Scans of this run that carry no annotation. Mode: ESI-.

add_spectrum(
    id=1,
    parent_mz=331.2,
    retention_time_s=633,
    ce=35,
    masses=[310.4, 270.3, 290.3, 246.5, 182.3, 226.7, 284.5, 186.6, 261.9, 202.4, 313.3, 210.8, 311.2, 198.4, 312.3, 224.3, 232.4, 244.5, 216.5, 240.3, 242.6, 206.2],
    heights=[999, 673, 586, 577, 394, 279, 279, 240, 240, 211, 211, 202, 202, 192, 183, 154, 125, 125, 115, 96, 96, 86]
)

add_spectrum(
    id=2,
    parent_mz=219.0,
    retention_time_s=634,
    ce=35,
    masses=[172.4, 154.3, 156.4, 171.3, 198.3, 173.4],
    heights=[999, 176, 92, 91, 59, 43]
)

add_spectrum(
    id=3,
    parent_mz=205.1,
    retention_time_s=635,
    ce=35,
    masses=[184.4, 120.4, 164.3, 116.3, 140.2, 158.4, 160.3, 186.2, 144.3, 154.6, 156.2, 186.7, 134.2, 136.4, 163.7, 165.0],
    heights=[999, 950, 797, 732, 556, 427, 314, 193, 129, 121, 105, 105, 89, 89, 81, 64]
)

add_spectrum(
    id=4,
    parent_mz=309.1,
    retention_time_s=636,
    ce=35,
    masses=[204.3, 224.4, 268.4, 288.4, 208.5, 220.4, 228.5, 240.4, 248.3, 260.2, 216.1, 128.3, 168.2, 176.3, 186.8, 290.4, 232.7, 200.2, 222.1, 223.3],
    heights=[999, 319, 246, 246, 189, 155, 91, 91, 80, 75, 67, 62, 57, 57, 54, 54, 52, 49, 47, 41]
)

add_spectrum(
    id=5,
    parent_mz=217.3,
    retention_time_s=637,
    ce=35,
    masses=[171.4, 156.1, 217.1, 152.3, 196.3, 132.3, 126.3, 172.1, 198.8, 176.3, 189.4, 134.5, 170.5, 155.5, 131.0, 136.7, 104.2, 108.3, 144.6, 176.9],
    heights=[999, 633, 211, 181, 168, 164, 155, 155, 134, 125, 95, 90, 69, 60, 52, 47, 43, 43, 43, 43]
)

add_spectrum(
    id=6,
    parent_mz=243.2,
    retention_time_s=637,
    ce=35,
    masses=[222.3, 182.2, 180.5, 158.7, 174.3, 214.4, 202.5, 130.4, 154.5, 197.2, 134.5, 181.5, 128.3, 138.4, 156.5, 194.4, 178.3, 183.0, 224.6, 166.2, 110.1, 170.2],
    heights=[999, 916, 722, 537, 527, 426, 398, 361, 314, 250, 241, 213, 204, 194, 194, 185, 176, 148, 148, 111, 83, 56]
)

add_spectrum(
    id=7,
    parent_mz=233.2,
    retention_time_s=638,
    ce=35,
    masses=[214.4, 164.1, 148.4, 212.4, 186.3, 192.3, 184.4, 130.3, 116.4, 204.2, 188.4, 193.0],
    heights=[999, 493, 453, 319, 306, 306, 280, 240, 213, 213, 160, 147]
)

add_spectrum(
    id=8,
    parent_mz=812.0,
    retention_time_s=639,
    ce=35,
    masses=[811.7, 792.1, 591.7, 443.8, 501.4, 544.3, 607.6, 627.7, 327.4, 499.5, 318.3, 531.5, 304.9, 379.1, 409.2, 559.5, 571.5, 529.7, 454.4, 519.5, 346.5, 456.5],
    heights=[999, 622, 509, 396, 396, 358, 339, 302, 264, 264, 245, 245, 226, 226, 226, 226, 207, 170, 151, 151, 132, 132]
)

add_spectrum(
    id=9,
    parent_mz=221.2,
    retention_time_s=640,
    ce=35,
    masses=[200.6, 154.4, 156.3, 136.4, 180.4, 176.4, 174.2, 106.3, 192.5, 132.5, 152.2, 157.1, 221.5, 155.1, 170.6, 172.3],
    heights=[999, 949, 920, 603, 564, 484, 376, 326, 287, 148, 119, 119, 109, 99, 89, 79]
)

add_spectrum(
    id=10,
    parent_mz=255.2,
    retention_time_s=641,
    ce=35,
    masses=[170.3, 214.3, 234.5, 150.5, 195.2, 152.3, 142.3, 194.3, 158.4, 190.7, 226.3, 236.4, 212.9, 186.5, 104.3, 132.4, 153.0, 171.1, 148.2, 196.6, 162.2],
    heights=[999, 869, 840, 457, 392, 355, 345, 280, 206, 187, 187, 187, 177, 159, 140, 131, 131, 131, 93, 93, 56]
)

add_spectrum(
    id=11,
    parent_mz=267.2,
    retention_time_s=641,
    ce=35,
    masses=[226.4, 246.3, 206.4, 202.4, 162.4, 178.3, 116.3, 182.4, 152.3, 198.1, 222.5, 164.4, 165.6, 216.3, 218.9, 184.6, 210.4, 238.3, 267.3, 227.2, 207.0],
    heights=[999, 649, 632, 500, 441, 283, 258, 225, 208, 200, 192, 175, 175, 167, 167, 150, 150, 92, 92, 83, 75]
)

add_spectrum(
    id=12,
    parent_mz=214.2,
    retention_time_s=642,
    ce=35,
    masses=[155.4, 156.4],
    heights=[999, 630]
)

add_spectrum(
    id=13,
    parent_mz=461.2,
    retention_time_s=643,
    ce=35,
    masses=[400.4, 440.4, 420.5, 316.4, 380.4, 360.4, 334.5, 314.5, 340.4, 352.6, 356.4, 268.5, 320.4, 358.5, 354.4, 336.4, 332.4, 376.4, 312.3, 306.4, 308.4, 374.4],
    heights=[999, 906, 864, 855, 683, 465, 386, 353, 353, 321, 316, 307, 293, 279, 274, 246, 237, 237, 228, 204, 190, 186]
)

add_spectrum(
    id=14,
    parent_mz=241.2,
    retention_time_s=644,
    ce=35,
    masses=[220.3, 132.4, 154.4, 116.3, 196.3, 192.4, 200.4, 172.7, 156.3, 130.2, 196.8, 136.3, 150.0, 182.3, 152.4, 158.4, 178.5, 176.7, 155.1, 222.2, 157.2, 108.0],
    heights=[999, 958, 759, 696, 449, 427, 266, 243, 232, 228, 195, 172, 165, 161, 135, 97, 97, 94, 86, 71, 67, 64]
)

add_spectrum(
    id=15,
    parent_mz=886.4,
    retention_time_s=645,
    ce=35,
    masses=[886.3, 418.7, 303.6, 581.9, 302.7, 419.6, 580.9, 576.8, 297.5, 599.8, 354.4, 314.6, 601.0, 304.8, 305.6, 439.9, 614.6, 315.5, 438.7, 282.6, 538.4, 826.8],
    heights=[999, 243, 166, 140, 132, 86, 49, 48, 43, 35, 33, 25, 24, 19, 19, 19, 19, 17, 17, 14, 14, 14]
)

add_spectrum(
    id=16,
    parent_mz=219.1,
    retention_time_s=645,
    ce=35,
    masses=[172.4, 154.3, 156.4, 178.4, 198.6],
    heights=[999, 127, 79, 55, 55]
)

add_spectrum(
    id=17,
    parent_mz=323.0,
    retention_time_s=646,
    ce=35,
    masses=[302.4, 198.3, 218.5, 282.4, 216.5, 258.4, 178.4, 262.3, 254.3, 242.4, 214.2, 262.7, 174.2, 278.3, 238.4, 236.3, 238.9, 192.4, 304.2, 158.5, 190.4, 323.4],
    heights=[999, 362, 283, 263, 215, 206, 179, 170, 143, 140, 136, 113, 111, 95, 86, 68, 68, 54, 50, 48, 48, 45]
)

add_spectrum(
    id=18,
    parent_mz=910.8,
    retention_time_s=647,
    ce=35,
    masses=[626.7, 706.9, 810.5, 416.7, 790.7, 662.8, 420.4, 308.8, 586.7, 430.5, 302.6, 686.6, 448.1, 562.5, 489.3, 750.5, 322.5, 417.7, 496.4, 710.8, 890.9, 384.0],
    heights=[999, 788, 731, 653, 653, 557, 538, 519, 480, 442, 423, 423, 404, 404, 384, 384, 346, 346, 346, 346, 327, 307]
)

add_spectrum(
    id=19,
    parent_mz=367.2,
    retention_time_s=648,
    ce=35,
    masses=[326.3, 346.5, 306.3, 262.4, 242.3, 322.4, 286.4, 318.4, 260.1, 214.5, 178.5, 338.3, 264.3, 222.4, 302.5, 238.3, 266.4, 208.3, 152.1, 148.5, 202.7, 298.5],
    heights=[999, 824, 734, 396, 275, 238, 227, 211, 206, 201, 196, 190, 185, 180, 164, 148, 148, 143, 137, 132, 127, 116]
)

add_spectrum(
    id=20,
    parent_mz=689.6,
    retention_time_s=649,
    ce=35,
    masses=[227.4, 473.8, 252.5, 226.4, 253.4, 472.7, 689.6, 336.7, 343.0, 432.5, 478.4, 459.7, 464.3, 629.7, 525.4, 399.4, 505.5, 485.6],
    heights=[999, 658, 512, 487, 390, 317, 317, 292, 244, 244, 244, 146, 146, 146, 122, 73, 73, 49]
)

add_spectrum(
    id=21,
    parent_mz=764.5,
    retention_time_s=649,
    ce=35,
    masses=[302.8, 437.9, 316.4, 764.6, 764.2, 544.6, 562.9, 684.6, 300.4, 418.2, 252.6, 314.5, 330.3, 664.7, 460.8, 724.8, 306.4, 434.4, 480.5, 540.4, 714.0, 326.5],
    heights=[999, 384, 333, 324, 307, 282, 273, 265, 256, 230, 222, 222, 222, 222, 196, 188, 179, 154, 137, 137, 137, 128]
)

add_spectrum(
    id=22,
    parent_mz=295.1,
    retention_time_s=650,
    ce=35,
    masses=[254.4, 230.5, 274.3, 234.6, 214.4, 210.4, 192.4, 276.2, 226.5, 266.4, 146.0, 186.1, 190.6, 246.4, 164.3, 182.5, 109.9, 234.2, 136.3, 228.3, 231.2, 223.9],
    heights=[999, 788, 714, 602, 546, 484, 409, 304, 298, 291, 279, 273, 273, 223, 198, 174, 167, 136, 124, 124, 124, 112]
)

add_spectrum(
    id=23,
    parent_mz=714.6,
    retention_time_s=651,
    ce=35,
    masses=[252.5, 429.5, 714.6, 380.6, 346.3, 477.8, 420.0, 654.5, 253.5, 528.4, 344.4, 490.3, 422.4, 310.6, 314.3, 480.4],
    heights=[999, 248, 220, 170, 135, 135, 128, 99, 92, 78, 71, 71, 50, 42, 42, 42]
)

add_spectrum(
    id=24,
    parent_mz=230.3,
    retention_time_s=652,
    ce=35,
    masses=[209.4, 210.8, 116.6, 155.4, 211.3, 230.2, 189.6, 161.3],
    heights=[999, 681, 340, 318, 272, 250, 227, 91]
)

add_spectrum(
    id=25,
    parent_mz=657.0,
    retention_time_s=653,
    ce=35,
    masses=[656.7, 492.6, 488.5, 432.4, 516.5, 452.4, 312.4, 444.4, 472.6, 496.5, 312.9, 510.5, 311.6, 412.5, 536.5, 576.6, 388.2, 456.5, 304.6, 596.6, 468.6, 556.5],
    heights=[999, 797, 595, 483, 471, 460, 404, 382, 382, 359, 348, 337, 314, 314, 314, 314, 292, 292, 281, 281, 270, 270]
)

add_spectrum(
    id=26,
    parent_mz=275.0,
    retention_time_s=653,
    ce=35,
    masses=[254.4, 232.3, 234.4, 214.6, 206.6, 170.3, 194.4, 230.4, 210.4, 148.3, 140.2, 156.3, 256.5, 178.2, 162.3, 190.3, 136.4, 186.2],
    heights=[999, 551, 467, 453, 241, 231, 190, 166, 129, 125, 116, 116, 116, 111, 88, 88, 83, 51]
)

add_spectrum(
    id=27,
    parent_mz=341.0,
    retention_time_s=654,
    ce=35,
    masses=[238.4, 300.4, 280.5, 320.5, 196.4, 236.4, 216.4, 240.4, 256.5, 170.6, 281.8, 254.2, 154.3, 260.1, 198.4, 232.5, 180.9, 276.0, 294.5, 226.4, 322.3],
    heights=[999, 557, 439, 437, 364, 358, 275, 92, 86, 81, 79, 77, 73, 70, 68, 68, 66, 66, 46, 44, 42]
)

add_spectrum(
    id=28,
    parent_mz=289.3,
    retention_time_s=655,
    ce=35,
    masses=[268.3, 248.5, 204.8, 228.3, 269.5, 164.5, 188.3, 233.4, 234.2, 242.8, 224.2, 154.7, 184.5, 222.5, 159.0, 210.5, 202.7, 220.6, 194.6, 208.5, 209.7, 180.8],
    heights=[999, 909, 618, 483, 471, 404, 292, 258, 236, 213, 157, 135, 135, 135, 90, 90, 79, 79, 67, 67, 67, 56]
)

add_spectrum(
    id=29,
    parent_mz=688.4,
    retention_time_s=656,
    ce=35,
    masses=[472.7, 226.5, 688.2, 252.7, 648.5, 458.6, 504.4, 484.6, 668.7, 338.3, 477.8, 254.9, 588.5, 227.0, 330.4, 490.2, 524.4, 451.6, 334.4, 372.3, 328.6, 418.6],
    heights=[999, 867, 530, 470, 397, 325, 325, 301, 289, 277, 277, 265, 253, 217, 217, 205, 205, 193, 180, 169, 144, 144]
)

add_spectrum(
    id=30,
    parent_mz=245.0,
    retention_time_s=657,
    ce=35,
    masses=[224.5, 180.4, 204.3, 184.2, 156.2, 176.4, 196.3, 198.3, 194.6, 178.4, 130.5, 160.6, 172.3, 216.2, 140.5, 144.9, 136.3],
    heights=[999, 821, 632, 195, 166, 149, 121, 109, 86, 80, 57, 57, 57, 57, 52, 46, 40]
)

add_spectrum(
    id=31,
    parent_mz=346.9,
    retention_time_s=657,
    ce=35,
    masses=[326.4, 306.4, 240.5, 198.4, 242.4, 222.5, 266.4, 230.4, 282.6, 112.1, 218.5, 220.3, 286.4, 278.4, 238.2, 262.3, 302.0, 202.2, 300.7, 298.9, 246.6],
    heights=[999, 616, 445, 252, 218, 185, 124, 104, 89, 87, 87, 82, 82, 77, 72, 67, 67, 64, 59, 49, 45]
)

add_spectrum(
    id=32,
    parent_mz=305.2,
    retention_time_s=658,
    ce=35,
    masses=[220.4, 264.2, 284.4, 216.4, 180.4, 154.2, 198.4, 244.4, 192.3, 208.6, 202.4, 224.3, 305.4, 174.5, 160.5, 130.4, 156.8, 200.3, 256.8, 234.2, 240.2, 256.1],
    heights=[999, 569, 561, 394, 365, 357, 306, 292, 284, 277, 262, 175, 168, 146, 117, 102, 95, 95, 87, 73, 73, 51]
)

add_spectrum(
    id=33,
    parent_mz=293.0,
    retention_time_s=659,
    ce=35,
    masses=[192.4, 272.3, 248.5, 191.4, 208.5, 252.4, 235.3, 232.3, 274.9, 212.4, 274.3, 220.4, 188.3, 180.3, 135.6, 224.4, 244.3, 181.1, 128.4, 168.6, 264.3, 228.3],
    heights=[999, 778, 695, 500, 436, 386, 348, 291, 259, 247, 240, 228, 221, 202, 196, 145, 120, 114, 95, 95, 95, 89]
)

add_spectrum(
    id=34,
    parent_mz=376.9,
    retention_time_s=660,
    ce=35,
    masses=[356.4, 336.4, 316.4, 292.4, 296.3, 328.5, 317.0, 174.4, 194.3, 348.6, 240.8, 252.3, 250.5, 244.6, 308.5, 232.4, 220.8, 272.2, 204.3, 268.2, 208.5, 274.2],
    heights=[999, 796, 549, 404, 369, 341, 219, 173, 173, 156, 139, 133, 127, 121, 121, 115, 104, 98, 92, 87, 81, 75]
)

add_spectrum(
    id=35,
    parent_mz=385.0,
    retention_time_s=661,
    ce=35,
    masses=[364.4, 344.4, 324.4, 304.5, 280.4, 260.4, 316.5, 300.4, 240.4, 366.5, 232.5, 320.3, 236.5, 256.3, 336.5, 200.3, 296.6, 204.5, 314.6, 322.3, 298.3, 284.3],
    heights=[999, 961, 909, 535, 447, 393, 372, 334, 239, 173, 159, 151, 149, 135, 135, 128, 104, 102, 102, 99, 95, 90]
)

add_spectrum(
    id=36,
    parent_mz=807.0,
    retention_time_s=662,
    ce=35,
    masses=[582.6, 806.9, 600.5, 354.6, 364.5, 300.7, 622.5, 706.7, 408.7, 646.6, 544.3, 746.6, 374.4, 522.4, 254.7, 686.8, 334.6, 372.6, 429.2, 332.4, 412.5, 422.2],
    heights=[999, 984, 537, 492, 492, 447, 447, 447, 432, 418, 403, 403, 373, 373, 343, 328, 268, 268, 268, 239, 239, 239]
)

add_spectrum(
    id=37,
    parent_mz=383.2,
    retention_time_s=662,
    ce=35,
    masses=[362.4, 342.4, 302.5, 322.4, 314.4, 238.4, 258.4, 298.3, 216.5, 278.4, 218.2, 214.4, 282.4, 310.7, 210.3, 230.3, 334.7, 303.5, 212.5, 299.9, 234.6, 276.4],
    heights=[999, 898, 748, 716, 318, 293, 286, 213, 206, 150, 143, 133, 133, 122, 119, 112, 112, 105, 98, 91, 87, 87]
)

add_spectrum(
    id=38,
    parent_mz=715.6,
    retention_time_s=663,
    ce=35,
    masses=[715.7, 252.6, 317.4, 491.8, 253.7, 387.3, 471.5, 423.5, 441.6, 336.5, 468.6, 529.6, 547.5, 460.4, 478.6, 510.6, 572.6, 654.6, 695.8, 398.5, 411.6, 595.6],
    heights=[999, 699, 674, 674, 600, 600, 525, 500, 449, 400, 375, 350, 350, 300, 300, 300, 300, 300, 300, 250, 250, 250]
)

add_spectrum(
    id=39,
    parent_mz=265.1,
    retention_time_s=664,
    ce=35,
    masses=[244.4, 110.4, 109.3, 216.4, 178.4, 224.3, 176.4, 112.2, 180.3, 204.5, 202.4, 182.6, 220.8, 152.5, 122.4, 140.3, 180.8, 219.0],
    heights=[999, 479, 416, 289, 244, 240, 190, 172, 117, 117, 113, 108, 81, 72, 59, 59, 41, 41]
)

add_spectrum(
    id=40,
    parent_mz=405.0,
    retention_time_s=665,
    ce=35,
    masses=[316.4, 384.4, 344.4, 364.4, 320.4, 358.4, 318.2, 260.4, 324.5, 280.4, 304.2, 240.4, 300.5, 336.7, 302.4, 340.7, 185.4, 386.2, 326.2, 376.6, 232.2, 254.5],
    heights=[999, 856, 680, 674, 400, 355, 335, 309, 283, 254, 244, 238, 221, 208, 195, 186, 179, 130, 98, 98, 94, 94]
)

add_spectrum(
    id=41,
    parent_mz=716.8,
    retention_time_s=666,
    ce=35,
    masses=[716.6, 676.7, 532.5, 636.6, 328.3, 576.5, 400.3, 402.5, 656.6, 432.5, 460.6, 382.5, 468.5, 310.4, 510.5, 320.0, 512.6, 306.5, 364.4, 410.3, 421.8, 444.4],
    heights=[999, 890, 836, 726, 654, 527, 509, 509, 436, 418, 418, 400, 381, 363, 363, 327, 327, 291, 272, 254, 254, 254]
)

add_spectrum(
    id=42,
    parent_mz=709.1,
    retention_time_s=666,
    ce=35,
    masses=[708.7, 648.6, 504.5, 668.7, 688.7, 524.6, 568.5, 628.6, 444.4, 690.6, 564.6, 396.5, 420.5, 350.6, 460.5, 562.5, 548.5, 428.4, 488.5, 532.5, 338.3, 464.4],
    heights=[999, 594, 567, 547, 500, 486, 405, 405, 391, 378, 371, 331, 331, 324, 297, 283, 277, 243, 243, 236, 230, 230]
)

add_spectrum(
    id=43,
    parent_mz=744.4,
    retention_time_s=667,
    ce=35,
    masses=[433.6, 744.0, 539.6, 400.5, 422.7, 744.7, 298.3, 491.4, 397.3, 439.5, 459.5, 435.3, 703.8, 340.4, 419.5, 453.3, 386.7, 416.5, 449.6, 623.6, 431.4, 476.4],
    heights=[999, 446, 324, 271, 234, 223, 218, 207, 197, 197, 181, 175, 170, 165, 165, 165, 159, 159, 159, 159, 154, 154]
)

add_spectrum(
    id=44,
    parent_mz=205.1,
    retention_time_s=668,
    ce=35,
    masses=[164.3, 176.4, 116.4, 144.5, 184.3, 136.5, 154.3, 114.2, 165.7, 160.4, 136.1],
    heights=[999, 489, 458, 448, 260, 156, 125, 104, 104, 94, 73]
)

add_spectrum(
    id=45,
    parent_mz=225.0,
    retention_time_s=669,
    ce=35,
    masses=[204.3, 180.4, 140.3, 184.2, 164.3, 176.3, 136.2, 156.4, 118.4, 120.5, 158.9, 160.3, 196.4, 154.8, 206.4],
    heights=[999, 179, 119, 109, 98, 77, 62, 60, 55, 51, 42, 42, 42, 41, 41]
)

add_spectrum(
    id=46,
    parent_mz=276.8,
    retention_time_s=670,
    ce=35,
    masses=[192.4, 236.3, 256.4, 212.4, 216.4, 164.4, 172.5, 204.4, 207.8, 248.5, 208.5, 190.4, 162.1, 188.2, 228.7, 249.8],
    heights=[999, 317, 295, 197, 181, 114, 76, 76, 70, 67, 57, 54, 48, 48, 44, 44]
)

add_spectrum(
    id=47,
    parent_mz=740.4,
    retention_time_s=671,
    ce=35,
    masses=[504.0, 402.4, 476.5, 374.3, 536.6, 740.4, 252.4, 408.4, 304.7, 432.4, 422.5, 496.4, 397.4, 400.5, 452.5, 576.5, 280.5, 366.4, 600.7, 404.4, 449.4, 556.6],
    heights=[999, 529, 470, 411, 353, 294, 274, 274, 235, 235, 215, 196, 157, 157, 157, 157, 137, 118, 118, 98, 98, 98]
)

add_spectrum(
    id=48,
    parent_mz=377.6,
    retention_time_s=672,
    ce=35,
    masses=[377.5, 357.4, 317.4, 297.2, 337.4, 118.2, 319.7, 233.2, 291.2, 359.3, 173.5, 289.5, 356.5, 251.4, 162.2, 293.3, 155.5, 245.7, 253.2, 329.3, 333.6, 222.4],
    heights=[999, 524, 452, 222, 210, 188, 176, 130, 107, 100, 57, 57, 54, 46, 38, 34, 31, 31, 31, 31, 27, 23]
)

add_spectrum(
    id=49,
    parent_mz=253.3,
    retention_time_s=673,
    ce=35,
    masses=[232.4, 192.5, 204.4, 208.4, 166.2, 206.4, 212.4, 146.2, 144.4, 168.6, 152.5, 253.4, 164.4, 148.5, 188.4, 116.2, 136.4, 190.0, 108.2],
    heights=[999, 625, 304, 275, 269, 251, 210, 199, 193, 152, 140, 123, 111, 64, 64, 47, 47, 47, 41]
)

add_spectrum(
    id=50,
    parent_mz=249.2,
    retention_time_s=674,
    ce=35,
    masses=[204.6, 228.2, 228.8, 160.3, 170.3, 164.1, 219.7, 124.2, 116.4, 112.4, 140.4, 188.5, 229.3, 230.2],
    heights=[999, 923, 666, 640, 615, 461, 461, 410, 359, 231, 205, 179, 154, 51]
)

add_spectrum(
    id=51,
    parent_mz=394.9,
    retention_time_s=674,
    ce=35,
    masses=[354.5, 334.4, 374.5, 314.4, 243.4, 326.5, 376.4, 250.3, 306.4, 310.4, 308.3, 322.4, 230.5, 304.3, 240.3, 270.3, 366.6, 356.7, 260.3, 346.5, 162.1, 232.1],
    heights=[999, 884, 729, 488, 241, 230, 213, 201, 184, 172, 144, 144, 121, 121, 115, 115, 103, 98, 80, 80, 75, 75]
)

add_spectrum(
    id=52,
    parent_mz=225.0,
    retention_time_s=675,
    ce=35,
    masses=[204.3, 156.4, 196.2, 180.4, 110.6, 142.3, 164.3, 181.0, 184.5, 225.2, 160.3, 140.3, 162.6, 176.9, 165.0, 176.3, 135.6],
    heights=[999, 245, 213, 194, 168, 153, 149, 127, 105, 102, 99, 92, 86, 76, 64, 64, 48]
)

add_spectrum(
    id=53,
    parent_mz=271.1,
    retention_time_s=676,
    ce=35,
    masses=[210.5, 186.2, 230.5, 204.3, 250.2, 164.3, 146.3, 166.5, 206.4, 182.4, 202.4, 190.6, 187.2, 207.5, 198.5, 225.9, 222.4, 142.1, 158.0, 226.5, 170.1, 206.9],
    heights=[999, 962, 637, 487, 481, 456, 300, 281, 275, 237, 231, 219, 206, 206, 181, 181, 162, 156, 150, 144, 69, 69]
)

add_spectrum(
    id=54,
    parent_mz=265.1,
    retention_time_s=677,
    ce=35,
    masses=[244.3, 136.3, 204.4, 216.3, 110.3, 112.2, 178.4, 122.3, 224.9, 172.5, 184.8, 224.2, 185.5, 178.9],
    heights=[999, 450, 325, 287, 237, 200, 200, 187, 187, 175, 100, 87, 75, 50]
)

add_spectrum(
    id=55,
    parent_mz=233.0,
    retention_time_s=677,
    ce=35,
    masses=[214.1, 212.4, 186.5, 128.4, 172.6, 142.1, 173.0],
    heights=[999, 377, 204, 163, 112, 61, 61]
)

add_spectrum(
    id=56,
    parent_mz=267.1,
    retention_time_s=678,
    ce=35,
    masses=[206.4, 226.5, 246.5, 116.5, 164.6, 162.4, 216.5, 156.3, 118.2, 198.4, 182.6, 220.5, 178.2, 182.1, 202.6, 238.4, 180.0],
    heights=[999, 868, 868, 474, 414, 404, 272, 242, 222, 202, 192, 192, 182, 141, 141, 141, 61]
)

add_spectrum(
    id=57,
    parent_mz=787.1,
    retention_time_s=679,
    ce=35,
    masses=[786.7, 502.4, 726.6, 746.8, 330.4, 597.1, 562.5, 514.6, 524.6, 542.6, 415.4, 475.7, 516.4, 532.4, 686.7, 450.5, 508.5, 638.8, 512.5, 484.6, 582.5, 420.5],
    heights=[999, 400, 366, 360, 306, 280, 266, 253, 253, 246, 240, 240, 240, 240, 226, 200, 200, 200, 186, 180, 180, 173]
)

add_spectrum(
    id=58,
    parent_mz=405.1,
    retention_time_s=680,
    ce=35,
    masses=[384.4, 316.5, 344.4, 364.5, 304.4, 324.4, 185.5, 260.4, 358.6, 300.4, 320.6, 280.3, 318.5, 386.7, 254.4, 314.4, 298.3, 171.6, 340.3, 210.2, 240.3, 256.9],
    heights=[999, 896, 860, 690, 609, 591, 506, 466, 448, 399, 296, 282, 175, 166, 161, 161, 148, 139, 139, 107, 103, 94]
)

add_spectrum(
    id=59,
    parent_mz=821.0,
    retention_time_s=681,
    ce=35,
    masses=[468.7, 576.6, 556.4, 598.5, 700.6, 510.5, 820.8, 620.6, 780.9, 430.5, 536.5, 540.6, 660.9, 712.5, 326.2, 474.9, 558.5, 308.2, 406.7, 740.5, 356.7, 528.5],
    heights=[999, 766, 633, 633, 599, 533, 533, 500, 433, 400, 400, 400, 400, 400, 366, 333, 333, 300, 300, 300, 266, 266]
)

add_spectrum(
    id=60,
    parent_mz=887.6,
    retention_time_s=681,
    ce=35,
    masses=[887.3, 418.7, 419.6, 303.6, 420.6, 304.6, 298.2, 582.9, 297.4, 302.5, 580.8, 438.5, 581.9, 600.9, 314.6, 315.4, 439.2, 600.1, 703.8, 436.6, 437.7, 510.6],
    heights=[999, 279, 276, 191, 93, 78, 75, 65, 61, 53, 49, 30, 29, 27, 24, 19, 16, 14, 14, 13, 11, 11]
)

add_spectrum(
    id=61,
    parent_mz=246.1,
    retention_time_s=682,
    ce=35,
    masses=[199.5, 200.5, 155.4],
    heights=[999, 71, 57]
)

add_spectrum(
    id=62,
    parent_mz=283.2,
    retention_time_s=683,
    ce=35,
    masses=[262.2, 242.4, 222.5, 238.5, 214.4, 178.2, 254.4, 216.4, 172.3, 140.4, 164.4, 220.6, 159.0, 180.9],
    heights=[999, 857, 551, 388, 306, 296, 275, 265, 184, 153, 112, 102, 82, 61]
)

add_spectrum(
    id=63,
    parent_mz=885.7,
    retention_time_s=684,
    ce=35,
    masses=[418.6, 302.7, 580.9, 598.8, 438.6, 600.8, 303.4, 240.3, 282.4],
    heights=[999, 650, 394, 191, 57, 57, 55, 51, 49]
)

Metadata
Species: Mus musculus
Instrument: ABI Sciex 5500 QTrap
Material: embryonic eye lens
Method: EMS with IDA, negative mode, C18
Genotype: wild type
Time: embryonic day 18.5
Run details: chromatography: Reversed phase; Thermo Accucore C18 (100 x 4.6mm, 2um); sample source: Eye lens tissue
Data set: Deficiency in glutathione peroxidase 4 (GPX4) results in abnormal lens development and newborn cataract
